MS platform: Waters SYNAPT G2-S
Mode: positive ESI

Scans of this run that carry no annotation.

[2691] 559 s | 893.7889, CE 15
mz <- c(818.181, 814.495, 786.023, 871.173, 855.362, 752.272, 823.143, 852.709, 135.112, 333.998, 806.202, 834.845, 783.202, 101.869)
intensity <- c(999, 942, 825, 792, 745, 741, 717, 706, 674, 666, 645, 601, 599, 579)

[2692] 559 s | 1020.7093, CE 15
mz <- c(832.500, 932.537, 1011.504, 980.894, 1018.948, 1016.037, 892.202, 973.194, 980.802, 1009.635, 908.106, 812.424, 971.002, 913.688)
intensity <- c(999, 880, 683, 669, 625, 561, 493, 478, 445, 442, 428, 407, 390, 381)

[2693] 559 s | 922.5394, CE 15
mz <- c(827.595, 915.781, 874.570, 835.555, 852.646, 915.262, 865.722, 918.928, 898.583, 899.025, 853.312, 830.905, 891.195, 828.281)
intensity <- c(999, 939, 735, 727, 695, 579, 525, 520, 506, 500, 497, 491, 491, 489)

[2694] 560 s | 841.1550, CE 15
mz <- c(769.507, 748.562, 120.082, 832.914, 774.823, 832.789, 839.443, 833.033, 829.045, 822.971, 699.065, 833.700, 129.103, 801.801)
intensity <- c(999, 804, 797, 795, 775, 695, 659, 600, 580, 526, 521, 457, 453, 440)

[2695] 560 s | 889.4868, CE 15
mz <- c(535.593, 873.407, 728.975, 884.476, 853.842, 706.172, 129.104, 878.878, 120.081, 871.560, 741.386, 857.265, 825.581, 731.405)
intensity <- c(999, 861, 846, 777, 645, 555, 553, 549, 522, 519, 484, 461, 410, 404)

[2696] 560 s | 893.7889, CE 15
mz <- c(821.958, 869.071, 799.834, 746.715, 878.083, 863.324, 862.037, 891.860, 881.714, 873.062, 836.820, 875.695, 884.784, 852.419)
intensity <- c(999, 921, 634, 594, 575, 489, 467, 455, 429, 368, 364, 356, 323, 319)

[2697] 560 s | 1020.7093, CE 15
mz <- c(1009.104, 951.383, 997.678, 827.821, 946.740, 893.456, 996.273, 726.255, 890.451, 861.248, 1003.952, 988.377, 1007.966, 1018.260)
intensity <- c(999, 785, 779, 686, 686, 684, 649, 603, 580, 558, 553, 538, 498, 495)

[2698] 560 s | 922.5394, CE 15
mz <- c(900.291, 678.359, 129.104, 743.842, 842.363, 905.363, 920.309, 900.751, 784.834, 788.414, 876.396, 899.360, 893.833, 786.742)
intensity <- c(999, 734, 696, 610, 606, 593, 539, 479, 469, 467, 451, 446, 439, 412)

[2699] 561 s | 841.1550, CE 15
mz <- c(791.365, 823.438, 788.104, 795.697, 86.097, 744.865, 828.131, 831.043, 795.974, 822.557, 766.492, 734.652, 717.439, 815.434)
intensity <- c(999, 857, 835, 819, 805, 789, 728, 690, 647, 635, 631, 591, 589, 580)

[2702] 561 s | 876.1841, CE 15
mz <- c(835.957, 741.620, 820.918, 854.820, 844.483, 862.668, 797.892, 737.495, 824.157, 74.922, 858.622, 190.182, 828.865, 846.031)
intensity <- c(999, 850, 761, 654, 638, 631, 615, 605, 599, 536, 531, 527, 524, 518)

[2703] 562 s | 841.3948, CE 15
mz <- c(740.404, 833.744, 838.872, 766.440, 841.388, 839.209, 838.331, 810.572, 839.274, 129.103, 649.981, 830.591, 780.772, 815.638)
intensity <- c(999, 916, 766, 755, 714, 696, 669, 577, 551, 546, 520, 519, 500, 480)

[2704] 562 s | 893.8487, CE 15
mz <- c(891.880, 788.089, 865.068, 888.087, 798.975, 842.113, 883.225, 756.386, 711.264, 888.149, 764.582, 882.915, 631.411, 866.670)
intensity <- c(999, 571, 412, 406, 406, 384, 384, 381, 378, 341, 338, 334, 314, 313)

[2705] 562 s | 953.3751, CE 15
mz <- c(953.368, 784.083, 852.192, 951.503, 953.387, 939.609, 946.490, 893.729, 889.741, 945.728, 914.271, 911.941, 927.547, 824.499)
intensity <- c(999, 898, 623, 575, 512, 463, 463, 455, 439, 414, 409, 399, 399, 385)

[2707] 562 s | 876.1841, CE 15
mz <- c(871.002, 854.718, 804.513, 762.693, 811.519, 863.439, 755.167, 734.125, 129.103, 740.400, 791.730, 809.685, 789.626, 854.985)
intensity <- c(999, 594, 572, 488, 405, 400, 380, 351, 350, 325, 310, 308, 299, 284)

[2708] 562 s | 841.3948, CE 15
mz <- c(120.082, 801.954, 743.938, 86.098, 795.364, 84.046, 774.265, 644.486, 817.076, 84.081, 705.174, 824.498, 801.480, 739.598)
intensity <- c(999, 877, 863, 856, 757, 707, 695, 659, 650, 618, 590, 560, 523, 513)

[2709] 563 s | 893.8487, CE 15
mz <- c(866.119, 878.326, 883.608, 120.081, 885.421, 649.827, 129.104, 816.217, 875.126, 824.509, 826.280, 848.114, 891.829, 84.082)
intensity <- c(999, 980, 976, 962, 887, 828, 787, 766, 753, 737, 727, 723, 682, 677)

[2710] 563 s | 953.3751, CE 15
mz <- c(762.602, 917.604, 924.369, 940.916, 776.095, 890.470, 862.450, 927.029, 929.027, 951.308, 893.512, 949.820, 944.163, 717.435)
intensity <- c(999, 791, 769, 591, 586, 574, 533, 481, 447, 441, 403, 394, 384, 381)

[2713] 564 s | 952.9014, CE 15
mz <- c(825.427, 835.816, 871.935, 946.117, 935.893, 939.475, 846.941, 801.469, 919.295, 829.809, 904.338, 928.865, 948.687, 831.054)
intensity <- c(999, 834, 831, 831, 806, 798, 794, 784, 780, 779, 746, 745, 719, 715)

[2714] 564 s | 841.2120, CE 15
mz <- c(834.784, 838.881, 799.375, 828.249, 839.107, 120.082, 129.103, 839.321, 761.225, 796.566, 837.496, 758.292, 86.097, 784.993)
intensity <- c(999, 830, 820, 759, 714, 697, 626, 602, 555, 553, 526, 489, 485, 485)

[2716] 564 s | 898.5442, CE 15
mz <- c(808.398, 805.018, 883.201, 810.562, 741.758, 836.832, 813.774, 846.831, 886.654, 870.857, 840.203, 745.310, 813.943, 827.208)
intensity <- c(999, 521, 467, 433, 395, 349, 346, 345, 342, 328, 307, 305, 301, 300)

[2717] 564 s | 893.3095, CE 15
mz <- c(197.177, 861.312, 849.722, 202.199, 858.902, 885.529, 828.259, 886.544, 852.366, 864.595, 883.210, 875.400, 763.962, 784.210)
intensity <- c(999, 946, 647, 586, 577, 549, 520, 483, 472, 472, 466, 447, 443, 435)

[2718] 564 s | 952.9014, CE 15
mz <- c(948.804, 872.199, 943.149, 925.353, 927.595, 910.712, 838.070, 946.176, 936.023, 951.307, 86.097, 919.359, 947.880, 864.034)
intensity <- c(999, 825, 805, 791, 703, 648, 631, 620, 571, 537, 504, 504, 457, 451)

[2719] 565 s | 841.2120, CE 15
mz <- c(696.523, 717.437, 755.259, 837.704, 738.021, 834.955, 777.766, 754.662, 86.098, 712.610, 568.325, 120.082, 830.502, 830.439)
intensity <- c(999, 882, 875, 803, 762, 762, 727, 722, 647, 602, 568, 549, 546, 543)

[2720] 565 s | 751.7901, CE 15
mz <- c(120.082, 681.944, 84.081, 592.308, 737.262, 742.416, 592.542, 658.671, 129.103, 712.412, 574.874, 86.098, 539.920, 136.077)
intensity <- c(999, 807, 639, 533, 530, 525, 484, 476, 472, 462, 454, 446, 430, 401)

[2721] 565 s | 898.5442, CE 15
mz <- c(810.035, 893.910, 545.724, 847.619, 852.451, 865.659, 894.846, 853.365, 828.796, 772.988, 86.097, 735.482, 678.390, 867.206)
intensity <- c(999, 768, 607, 607, 593, 546, 532, 528, 522, 511, 480, 475, 451, 440)

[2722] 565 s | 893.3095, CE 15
mz <- c(834.626, 787.064, 794.320, 86.097, 760.801, 880.989, 799.466, 765.342, 843.759, 120.081, 882.820, 795.818, 824.497, 860.203)
intensity <- c(999, 959, 733, 672, 655, 639, 568, 557, 549, 539, 504, 495, 494, 490)

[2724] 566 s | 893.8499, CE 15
mz <- c(778.833, 878.757, 806.605, 837.185, 885.504, 878.103, 789.445, 51.015, 864.843, 878.678, 889.093, 869.984, 820.063, 873.835)
intensity <- c(999, 955, 919, 907, 903, 900, 872, 833, 833, 820, 816, 802, 801, 798)

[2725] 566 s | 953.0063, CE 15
mz <- c(953.019, 910.993, 842.053, 853.822, 934.844, 951.261, 882.909, 941.982, 941.832, 935.046, 942.032, 943.176, 907.522, 951.302)
intensity <- c(999, 653, 642, 579, 555, 370, 300, 275, 257, 250, 234, 231, 222, 218)

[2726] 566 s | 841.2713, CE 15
mz <- c(838.211, 84.083, 129.102, 723.481, 833.496, 791.064, 796.056, 824.503, 761.870, 839.196, 86.098, 814.496, 824.720, 804.476)
intensity <- c(999, 678, 639, 569, 543, 523, 503, 461, 455, 453, 451, 433, 425, 400)

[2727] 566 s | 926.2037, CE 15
mz <- c(922.753, 922.901, 815.995, 796.859, 834.923, 847.824, 904.322, 820.436, 811.521, 897.536, 898.590, 866.604, 922.875, 916.419)
intensity <- c(999, 957, 852, 829, 778, 757, 725, 712, 678, 670, 617, 608, 599, 593)

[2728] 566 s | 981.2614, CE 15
mz <- c(914.959, 937.106, 959.114, 974.919, 807.007, 893.152, 952.359, 911.651, 925.124, 887.681, 952.003, 973.632, 819.516, 877.234)
intensity <- c(999, 869, 847, 847, 840, 776, 737, 717, 700, 695, 654, 644, 638, 593)

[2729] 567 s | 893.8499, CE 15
mz <- c(865.062, 123.833, 857.279, 129.104, 802.714, 831.166, 809.437, 890.021, 836.258, 825.450, 878.398, 806.034, 790.413, 890.521)
intensity <- c(999, 871, 639, 413, 384, 345, 343, 342, 341, 333, 330, 310, 304, 298)

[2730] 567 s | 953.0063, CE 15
mz <- c(933.236, 924.587, 836.337, 903.977, 947.186, 896.065, 773.735, 859.735, 942.786, 951.336, 941.883, 951.185, 846.931, 942.292)
intensity <- c(999, 712, 702, 666, 653, 619, 599, 595, 575, 575, 555, 513, 509, 509)

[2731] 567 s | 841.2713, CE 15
mz <- c(829.853, 836.215, 828.802, 816.838, 801.882, 755.336, 828.358, 830.029, 810.394, 717.942, 129.105, 817.577, 838.077, 839.263)
intensity <- c(999, 586, 528, 470, 398, 355, 335, 317, 308, 304, 299, 298, 294, 283)

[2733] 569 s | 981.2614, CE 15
mz <- c(979.750, 840.028, 869.065, 962.922, 912.592, 753.407, 974.232, 809.411, 962.099, 880.565, 973.798, 941.237, 946.986, 827.095)
intensity <- c(999, 731, 597, 595, 547, 539, 518, 494, 491, 467, 460, 441, 421, 401)

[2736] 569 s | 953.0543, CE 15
mz <- c(884.298, 875.385, 891.449, 941.170, 951.008, 922.788, 948.978, 924.869, 950.756, 917.364, 930.900, 927.958, 950.965, 940.428)
intensity <- c(999, 714, 629, 612, 517, 472, 462, 460, 451, 426, 424, 403, 399, 387)

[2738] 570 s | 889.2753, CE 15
mz <- c(867.758, 886.568, 834.381, 870.739, 812.656, 814.232, 741.147, 704.420, 876.907, 845.251, 822.259, 119.051, 136.076, 758.627)
intensity <- c(999, 706, 648, 561, 540, 469, 383, 358, 323, 312, 305, 302, 281, 261)

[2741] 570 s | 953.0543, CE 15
mz <- c(945.809, 940.160, 894.588, 883.467, 932.857, 931.722, 933.145, 942.203, 923.329, 940.051, 951.394, 883.661, 785.832, 831.623)
intensity <- c(999, 915, 844, 832, 685, 682, 680, 650, 604, 604, 579, 549, 537, 531)

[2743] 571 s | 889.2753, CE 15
mz <- c(797.653, 607.906, 817.543, 818.415, 842.671, 674.943, 665.718, 751.224, 789.884, 849.530, 841.302, 821.078, 752.537, 869.878)
intensity <- c(999, 859, 814, 803, 798, 722, 701, 695, 677, 652, 625, 622, 594, 561)

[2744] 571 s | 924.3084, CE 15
mz <- c(919.472, 910.427, 791.375, 789.532, 722.047, 790.778, 905.327, 873.634, 765.086, 922.456, 918.491, 893.255, 861.571, 914.693)
intensity <- c(999, 684, 632, 628, 601, 559, 525, 517, 509, 502, 484, 456, 450, 450)

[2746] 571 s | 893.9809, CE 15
mz <- c(814.662, 862.647, 81.022, 787.201, 881.649, 806.453, 836.376, 838.230, 103.940, 770.354, 854.262, 806.004, 861.702, 188.831)
intensity <- c(999, 912, 883, 842, 725, 689, 680, 622, 507, 507, 480, 466, 434, 429)

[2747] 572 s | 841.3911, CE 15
mz <- c(828.145, 765.046, 755.875, 129.102, 834.312, 807.207, 830.597, 120.081, 812.943, 818.090, 770.557, 619.356, 825.013, 600.777)
intensity <- c(999, 802, 798, 794, 685, 657, 652, 553, 526, 526, 524, 500, 490, 489)

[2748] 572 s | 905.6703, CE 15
mz <- c(885.840, 753.092, 877.520, 767.559, 722.554, 86.098, 881.253, 804.555, 874.085, 882.337, 890.888, 262.021, 815.187, 797.653)
intensity <- c(999, 979, 871, 868, 814, 777, 774, 737, 726, 635, 626, 592, 569, 560)

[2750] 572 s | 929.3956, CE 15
mz <- c(845.747, 893.601, 897.402, 679.247, 752.336, 811.452, 791.349, 926.937, 816.354, 891.155, 899.105, 885.425, 913.801, 907.035)
intensity <- c(999, 994, 977, 965, 936, 894, 823, 777, 750, 747, 730, 696, 642, 569)

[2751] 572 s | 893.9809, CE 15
mz <- c(877.494, 891.980, 892.362, 824.995, 870.875, 853.525, 694.570, 848.900, 120.083, 806.326, 865.155, 859.170, 84.081, 864.471)
intensity <- c(999, 913, 776, 720, 716, 660, 516, 482, 476, 460, 453, 450, 446, 433)

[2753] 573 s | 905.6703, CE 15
mz <- c(691.141, 849.219, 902.401, 886.039, 826.920, 651.199, 902.146, 86.097, 799.250, 801.688, 839.831, 818.911, 770.632, 867.004)
intensity <- c(999, 753, 739, 709, 639, 585, 580, 547, 539, 503, 483, 472, 462, 444)

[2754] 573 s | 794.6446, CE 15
mz <- c(740.555, 84.081, 720.862, 729.263, 792.868, 792.530, 656.453, 120.081, 639.587, 129.103, 711.528, 727.402, 776.316, 767.602)
intensity <- c(999, 908, 846, 759, 751, 704, 698, 689, 678, 636, 584, 564, 555, 546)

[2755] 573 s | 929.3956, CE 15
mz <- c(916.247, 900.315, 794.402, 831.596, 909.901, 921.198, 741.594, 129.104, 923.155, 810.691, 799.348, 716.309, 874.713, 727.758)
intensity <- c(999, 696, 597, 529, 526, 414, 369, 368, 366, 324, 308, 304, 277, 275)

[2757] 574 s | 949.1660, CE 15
mz <- c(943.772, 866.250, 858.485, 909.901, 945.762, 893.996, 126.989, 905.745, 855.033, 866.333, 885.786, 939.917, 935.353, 859.946)
intensity <- c(999, 890, 817, 782, 758, 736, 722, 720, 702, 696, 669, 629, 599, 597)

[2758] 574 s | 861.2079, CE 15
mz <- c(807.155, 828.099, 858.742, 857.500, 730.905, 609.520, 729.012, 770.452, 189.860, 859.703, 850.310, 782.275, 628.861, 829.968)
intensity <- c(999, 988, 865, 696, 661, 627, 612, 612, 585, 569, 561, 551, 527, 517)

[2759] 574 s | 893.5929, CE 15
mz <- c(817.488, 817.336, 891.779, 883.030, 886.614, 889.422, 892.013, 884.142, 84.082, 717.437, 886.129, 888.343, 83.897, 891.056)
intensity <- c(999, 974, 926, 727, 718, 667, 585, 583, 573, 557, 551, 528, 487, 483)

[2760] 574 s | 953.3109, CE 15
mz <- c(950.476, 868.714, 947.169, 948.784, 947.300, 947.420, 636.783, 901.584, 950.588, 949.747, 931.579, 939.029, 847.303, 925.998)
intensity <- c(999, 989, 964, 900, 894, 760, 741, 712, 683, 682, 661, 654, 649, 614)

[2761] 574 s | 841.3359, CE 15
mz <- c(839.462, 831.646, 129.102, 839.104, 839.564, 818.544, 786.328, 831.170, 823.996, 811.753, 760.271, 680.166, 694.866, 717.426)
intensity <- c(999, 912, 771, 746, 693, 556, 545, 534, 517, 510, 508, 486, 486, 456)

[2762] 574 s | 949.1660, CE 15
mz <- c(949.175, 709.503, 797.973, 863.449, 945.164, 863.783, 947.102, 892.243, 895.244, 936.005, 864.233, 942.396, 947.539, 896.854)
intensity <- c(999, 962, 772, 755, 743, 740, 724, 687, 628, 628, 604, 568, 547, 498)

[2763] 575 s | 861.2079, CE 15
mz <- c(848.115, 784.398, 833.885, 840.559, 741.248, 808.709, 802.205, 136.077, 849.174, 803.052, 764.499, 778.210, 837.141, 823.901)
intensity <- c(999, 778, 744, 684, 678, 639, 599, 537, 533, 525, 454, 408, 382, 372)

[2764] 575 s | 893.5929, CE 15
mz <- c(308.285, 881.967, 858.613, 886.519, 886.973, 315.712, 753.950, 817.909, 880.118, 831.596, 845.169, 856.526, 879.101, 870.866)
intensity <- c(999, 997, 656, 633, 621, 574, 551, 538, 536, 535, 505, 483, 481, 465)

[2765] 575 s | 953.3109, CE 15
mz <- c(834.791, 953.299, 951.188, 114.931, 809.735, 926.778, 946.796, 951.496, 940.846, 909.699, 948.380, 833.328, 880.747, 854.689)
intensity <- c(999, 814, 744, 723, 619, 607, 590, 511, 479, 456, 440, 434, 431, 418)

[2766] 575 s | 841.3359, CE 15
mz <- c(808.912, 837.964, 778.903, 818.464, 766.660, 834.835, 836.159, 826.829, 746.762, 814.198, 781.187, 828.431, 680.153, 129.103)
intensity <- c(999, 988, 986, 902, 802, 758, 680, 621, 609, 577, 575, 571, 546, 528)

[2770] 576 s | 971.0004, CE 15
mz <- c(966.222, 965.192, 948.911, 942.874, 939.020, 919.955, 863.841, 950.408, 901.894, 952.569, 963.672, 769.004, 940.375, 866.294)
intensity <- c(999, 864, 839, 629, 596, 558, 513, 488, 473, 458, 446, 435, 431, 399)

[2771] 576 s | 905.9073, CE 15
mz <- c(860.190, 833.961, 782.118, 815.741, 782.478, 831.724, 902.610, 86.098, 847.273, 779.766, 706.211, 865.136, 885.742, 699.015)
intensity <- c(999, 959, 915, 909, 884, 859, 735, 731, 731, 616, 573, 573, 573, 560)

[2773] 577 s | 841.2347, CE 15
mz <- c(773.183, 120.082, 750.601, 839.455, 782.252, 114.918, 754.290, 733.740, 837.680, 830.415, 129.102, 836.028, 751.794, 642.134)
intensity <- c(999, 927, 844, 806, 764, 748, 743, 717, 694, 666, 638, 633, 579, 539)

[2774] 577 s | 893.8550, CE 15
mz <- c(874.597, 229.125, 870.863, 837.976, 874.195, 856.297, 129.102, 831.224, 877.222, 881.685, 58.090, 855.840, 830.381, 860.575)
intensity <- c(999, 903, 490, 427, 410, 401, 391, 389, 386, 352, 347, 346, 343, 336)

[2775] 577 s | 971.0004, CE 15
mz <- c(923.008, 93.860, 864.199, 735.975, 920.844, 884.733, 820.724, 793.155, 955.608, 926.198, 885.468, 929.429, 896.773, 897.748)
intensity <- c(999, 839, 728, 659, 657, 619, 590, 582, 539, 400, 380, 366, 355, 353)

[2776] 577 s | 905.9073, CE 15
mz <- c(893.983, 835.843, 851.933, 773.788, 902.594, 129.104, 763.079, 882.300, 864.848, 889.612, 804.414, 902.160, 684.143, 849.575)
intensity <- c(999, 827, 767, 678, 600, 592, 574, 556, 514, 514, 503, 498, 475, 454)

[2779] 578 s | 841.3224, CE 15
mz <- c(821.568, 838.035, 781.974, 806.778, 783.589, 785.988, 812.385, 829.239, 749.750, 99.050, 180.989, 838.964, 122.842, 817.507)
intensity <- c(999, 775, 633, 541, 500, 468, 460, 449, 403, 398, 326, 323, 301, 283)

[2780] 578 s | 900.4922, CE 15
mz <- c(844.131, 821.732, 846.487, 892.507, 773.715, 789.875, 894.362, 823.817, 865.371, 509.952, 808.678, 864.856, 898.557, 716.549)
intensity <- c(999, 897, 731, 697, 663, 624, 578, 546, 539, 519, 519, 509, 490, 487)

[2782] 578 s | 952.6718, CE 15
mz <- c(861.471, 807.880, 909.392, 846.626, 876.110, 892.592, 856.150, 950.904, 941.629, 940.702, 879.080, 945.640, 912.308, 857.826)
intensity <- c(999, 830, 701, 560, 548, 489, 464, 449, 416, 405, 351, 315, 300, 293)

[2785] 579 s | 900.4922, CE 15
mz <- c(564.495, 863.319, 827.587, 785.167, 867.940, 877.534, 769.862, 783.720, 769.801, 798.202, 840.809, 691.128, 750.573, 862.858)
intensity <- c(999, 771, 741, 706, 630, 630, 598, 583, 574, 571, 568, 557, 548, 545)

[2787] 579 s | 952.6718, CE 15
mz <- c(918.515, 948.223, 872.483, 941.920, 911.545, 948.198, 816.523, 858.342, 940.487, 86.099, 894.192, 890.138, 934.671, 946.722)
intensity <- c(999, 675, 665, 632, 543, 543, 541, 516, 509, 504, 504, 502, 479, 479)

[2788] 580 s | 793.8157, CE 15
mz <- c(129.103, 788.694, 784.055, 778.735, 120.079, 86.097, 717.940, 766.559, 717.433, 699.600, 136.078, 381.705, 707.552, 735.524)
intensity <- c(999, 922, 868, 790, 717, 708, 633, 607, 604, 535, 507, 500, 469, 447)

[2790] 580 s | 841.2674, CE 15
mz <- c(828.518, 821.874, 826.702, 807.803, 179.941, 833.139, 793.158, 835.858, 748.731, 831.674, 257.252, 794.637, 55.036, 820.085)
intensity <- c(999, 974, 753, 721, 695, 533, 521, 520, 506, 491, 399, 397, 388, 387)

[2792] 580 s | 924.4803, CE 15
mz <- c(917.466, 846.684, 924.478, 915.418, 900.091, 910.643, 918.299, 857.044, 898.707, 894.948, 815.515, 699.841, 863.348, 819.216)
intensity <- c(999, 586, 586, 501, 477, 467, 415, 403, 339, 328, 317, 297, 270, 267)

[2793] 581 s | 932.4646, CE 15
mz <- c(839.546, 896.770, 917.090, 927.851, 870.292, 748.505, 398.787, 888.320, 926.458, 764.613, 129.102, 792.968, 929.423, 847.672)
intensity <- c(999, 933, 931, 876, 865, 862, 794, 775, 690, 673, 671, 651, 635, 619)

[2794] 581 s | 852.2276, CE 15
mz <- c(797.121, 520.149, 831.076, 824.318, 141.868, 801.806, 520.930, 718.065, 736.286, 785.659, 120.082, 725.399, 110.073, 727.890)
intensity <- c(999, 965, 752, 716, 690, 683, 639, 552, 538, 527, 519, 501, 483, 469)

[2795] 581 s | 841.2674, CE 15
mz <- c(228.836, 129.104, 830.931, 776.574, 810.498, 754.818, 833.730, 839.261, 767.959, 833.056, 839.724, 120.082, 711.596, 762.179)
intensity <- c(999, 785, 760, 747, 652, 619, 615, 579, 573, 573, 500, 468, 462, 424)

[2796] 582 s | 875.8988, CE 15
mz <- c(853.708, 712.199, 120.081, 807.424, 866.712, 794.380, 729.481, 709.383, 785.831, 763.559, 837.266, 812.422, 635.009, 646.199)
intensity <- c(999, 915, 897, 764, 688, 666, 653, 568, 564, 555, 541, 537, 533, 528)

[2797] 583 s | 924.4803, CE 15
mz <- c(846.229, 120.082, 860.722, 915.870, 861.415, 752.502, 903.977, 742.868, 787.505, 868.142, 691.967, 875.488, 621.834, 871.743)
intensity <- c(999, 952, 708, 708, 684, 624, 577, 563, 543, 536, 526, 526, 475, 469)

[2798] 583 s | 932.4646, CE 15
mz <- c(865.224, 753.292, 711.208, 916.723, 743.581, 888.281, 702.374, 635.701, 774.221, 829.424, 811.608, 857.992, 825.401, 869.310)
intensity <- c(999, 830, 704, 696, 685, 641, 606, 600, 600, 513, 505, 461, 442, 440)

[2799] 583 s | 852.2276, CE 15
mz <- c(844.925, 120.083, 830.949, 779.160, 489.042, 754.086, 785.829, 844.891, 819.577, 786.447, 777.429, 136.076, 803.266, 726.079)
intensity <- c(999, 691, 607, 562, 559, 542, 522, 451, 426, 400, 386, 375, 369, 358)

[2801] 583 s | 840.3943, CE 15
mz <- c(103.960, 74.926, 829.966, 212.885, 811.258, 712.996, 134.008, 728.514, 51.965, 834.873, 62.934, 818.115, 469.109, 154.837)
intensity <- c(999, 870, 868, 779, 777, 615, 535, 532, 488, 486, 475, 465, 462, 435)

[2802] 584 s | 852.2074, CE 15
mz <- c(667.162, 754.158, 752.649, 807.589, 763.381, 822.144, 770.760, 831.527, 528.291, 821.557, 819.448, 837.667, 129.103, 86.097)
intensity <- c(999, 932, 805, 701, 678, 658, 625, 615, 611, 568, 535, 515, 504, 501)

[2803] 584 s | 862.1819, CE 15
mz <- c(801.872, 756.242, 99.902, 777.845, 773.313, 815.173, 136.077, 129.103, 763.127, 671.358, 822.773, 748.565, 733.015, 831.620)
intensity <- c(999, 907, 873, 827, 696, 689, 671, 600, 573, 549, 549, 502, 478, 457)

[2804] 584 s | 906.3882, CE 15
mz <- c(738.636, 898.971, 761.920, 797.557, 902.463, 829.847, 841.454, 727.903, 875.404, 840.655, 879.160, 830.766, 463.521, 892.252)
intensity <- c(999, 869, 730, 661, 539, 518, 514, 488, 446, 403, 379, 368, 364, 349)

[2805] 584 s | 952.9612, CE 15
mz <- c(898.342, 943.628, 826.419, 928.383, 800.328, 923.413, 826.633, 947.545, 918.368, 847.652, 886.471, 941.831, 924.748, 915.341)
intensity <- c(999, 867, 806, 777, 770, 766, 741, 655, 609, 516, 506, 491, 485, 483)

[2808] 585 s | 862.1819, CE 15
mz <- c(805.809, 804.316, 757.949, 794.595, 752.004, 800.084, 629.165, 832.768, 746.811, 811.452, 673.184, 136.077, 687.188, 827.168)
intensity <- c(999, 841, 771, 749, 683, 600, 569, 569, 566, 509, 471, 468, 452, 436)

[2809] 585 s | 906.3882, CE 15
mz <- c(852.649, 903.966, 896.670, 692.275, 823.676, 772.280, 795.331, 798.318, 120.082, 879.794, 894.277, 751.688, 663.520, 596.825)
intensity <- c(999, 859, 759, 703, 699, 696, 618, 599, 595, 548, 511, 477, 455, 451)

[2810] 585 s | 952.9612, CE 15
mz <- c(792.070, 883.798, 950.168, 918.657, 946.209, 940.237, 939.515, 891.991, 929.997, 941.294, 824.505, 939.589, 912.349, 786.476)
intensity <- c(999, 691, 662, 614, 600, 554, 536, 510, 479, 463, 457, 457, 393, 377)

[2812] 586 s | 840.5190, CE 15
mz <- c(824.749, 828.363, 815.860, 88.993, 58.971, 824.545, 810.419, 792.637, 836.537, 62.022, 63.038, 116.946, 52.906, 150.055)
intensity <- c(999, 891, 854, 720, 625, 604, 594, 585, 561, 559, 531, 500, 497, 491)

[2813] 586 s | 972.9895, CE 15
mz <- c(969.280, 915.658, 955.098, 176.968, 913.515, 760.738, 923.771, 661.912, 838.232, 965.960, 899.597, 790.420, 888.233, 136.077)
intensity <- c(999, 937, 932, 926, 895, 879, 836, 749, 663, 612, 598, 553, 511, 491)

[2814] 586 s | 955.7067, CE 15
mz <- c(948.275, 915.081, 936.994, 950.331, 927.612, 924.788, 748.197, 86.097, 866.005, 946.266, 879.042, 932.916, 589.068, 759.696)
intensity <- c(999, 896, 570, 558, 426, 403, 352, 347, 347, 339, 297, 296, 283, 257)

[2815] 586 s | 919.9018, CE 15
mz <- c(884.565, 835.084, 913.946, 894.140, 917.366, 787.659, 908.892, 896.946, 776.036, 832.021, 120.081, 817.232, 807.367, 862.563)
intensity <- c(999, 980, 817, 798, 739, 724, 711, 699, 696, 683, 659, 659, 656, 625)
